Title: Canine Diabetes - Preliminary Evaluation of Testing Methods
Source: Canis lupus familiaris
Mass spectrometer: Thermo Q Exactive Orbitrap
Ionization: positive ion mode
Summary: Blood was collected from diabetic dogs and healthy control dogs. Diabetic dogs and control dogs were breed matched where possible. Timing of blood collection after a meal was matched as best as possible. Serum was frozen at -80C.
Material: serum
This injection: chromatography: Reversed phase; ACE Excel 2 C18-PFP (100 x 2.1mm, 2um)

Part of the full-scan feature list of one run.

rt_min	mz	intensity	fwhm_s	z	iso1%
1.02	112.0756	6.7e5	3	1	7
1.02	217.0678	3.7e5	2	-	-
1.02	130.0861	1.0e6	2	1	7
1.02	130.0498	4.7e5	6	-	-
1.02	146.5386	4.4e5	2	-	-
1.02	212.1123	3.4e5	2	-	-
1.03	109.0317	2.0e5	2	-	-
1.03	187.0709	5.5e5	3	1	7
1.04	189.1229	6.5e5	2	1	8
1.04	125.0708	4.5e5	3	-	-
1.05	173.1645	1.2e6	3	1	10
1.05	128.0340	3.3e5	3	-	-
1.05	143.0812	9.9e5	3	1	7
1.05	146.0445	9.5e5	3	1	5
1.05	116.5100	2.3e5	2	-	-
1.05	262.1027	7.7e5	2	1	9
1.05	200.0972	1.7e5	2	-	-
1.06	138.5995	3.2e5	2	-	-
1.06	170.0419	2.3e5	3	-	-
1.06	205.0813	1.9e5	2	-	-
1.07	226.1183	5.8e5	3	-	-
1.07	150.0139	3.8e5	18	-	-
1.07	106.0498	3.0e5	2	-	-
1.07	145.1084	2.8e5	2	-	-
1.07	190.1069	2.6e5	3	-	-
1.07	123.0258	2.5e5	2	-	-
1.07	120.0765	2.2e5	3	-	-
1.07	295.0950	6.4e5	2	1	13
1.07	129.0258	3.5e5	2	-	-
1.07	180.0686	3.2e5	3	-	-
1.07	117.5180	1.8e5	2	-	-
1.07	125.0234	1.7e5	6	-	-
1.08	175.0709	8.8e5	2	1	6
1.08	126.0662	6.1e5	2	-	-
1.08	122.0190	4.3e5	18	-	-
1.08	139.9820	8.3e5	18	-	-
1.08	226.1098	3.3e5	1	-	-
1.08	139.5220	2.0e5	2	-	-
1.08	136.0757	1.9e5	2	-	-
1.08	146.1287	1.8e5	1	-	-
